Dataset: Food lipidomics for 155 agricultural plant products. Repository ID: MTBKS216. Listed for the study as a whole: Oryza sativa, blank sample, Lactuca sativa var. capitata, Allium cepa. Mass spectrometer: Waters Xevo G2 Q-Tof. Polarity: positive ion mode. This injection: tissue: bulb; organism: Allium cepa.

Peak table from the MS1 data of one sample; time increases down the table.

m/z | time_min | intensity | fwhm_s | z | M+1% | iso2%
169.134 | 8.70 | 3.1e2 | 3 | - | - | -
951.868 | 8.70 | 6.0e2 | 2 | - | - | -
710.473 | 8.70 | 6.2e2 | 6 | - | - | -
207.159 | 8.70 | 4.6e2 | 2 | - | - | -
905.775 | 8.70 | 4.0e2 | 3 | - | - | -
149.025 | 8.71 | 9.4e2 | 5 | - | - | -
866.799 | 8.71 | 4.7e2 | 2 | - | - | -
874.762 | 8.71 | 3.6e2 | 2 | - | - | -
167.031 | 8.71 | 3.3e2 | 2 | - | - | -
893.762 | 8.71 | 5.9e2 | 1 | - | - | -
714.493 | 8.71 | 4.0e2 | 1 | - | - | -
129.103 | 8.71 | 4.0e2 | 2 | - | - | -
950.824 | 8.72 | 7.3e2 | 2 | - | - | -
689.476 | 8.73 | 4.0e2 | 2 | - | - | -
951.830 | 8.73 | 5.8e2 | 4 | 1 | 57 | -
383.326 | 8.73 | 3.6e2 | 2 | - | - | -
952.853 | 8.73 | 2.8e2 | 3 | - | - | -
671.471 | 8.74 | 3.1e2 | 5 | - | - | -
914.803 | 8.74 | 4.1e2 | 1 | - | - | -
916.811 | 8.74 | 4.0e2 | 2 | - | - | -
367.336 | 8.74 | 3.7e2 | 3 | - | - | -
170.134 | 8.74 | 7.2e2 | 2 | - | - | -
863.798 | 8.74 | 6.8e2 | 1 | - | - | -
865.791 | 8.74 | 4.0e2 | 2 | - | - | -
991.864 | 8.74 | 3.5e2 | 2 | - | - | -
241.199 | 8.74 | 3.0e2 | 5 | - | - | -
171.136 | 8.74 | 3.0e2 | 3 | - | - | -
954.871 | 8.75 | 4.2e2 | 2 | - | - | -
338.343 | 8.75 | 4.2e2 | 2 | - | - | -
893.742 | 8.75 | 2.9e2 | 2 | - | - | -
129.104 | 8.76 | 5.4e2 | 1 | - | - | -
573.483 | 8.76 | 4.6e2 | 1 | - | - | -
199.170 | 8.76 | 3.9e2 | 2 | - | - | -
712.499 | 8.76 | 5.9e2 | 2 | - | - | -
689.508 | 8.76 | 3.5e2 | 3 | - | - | -
714.513 | 8.77 | 4.6e2 | 2 | - | - | -
367.329 | 8.77 | 2.9e2 | 2 | - | - | -
865.804 | 8.77 | 3.8e2 | 3 | - | - | -
118.087 | 8.77 | 3.1e2 | 2 | - | - | -
904.796 | 8.77 | 3.2e2 | 3 | - | - | -
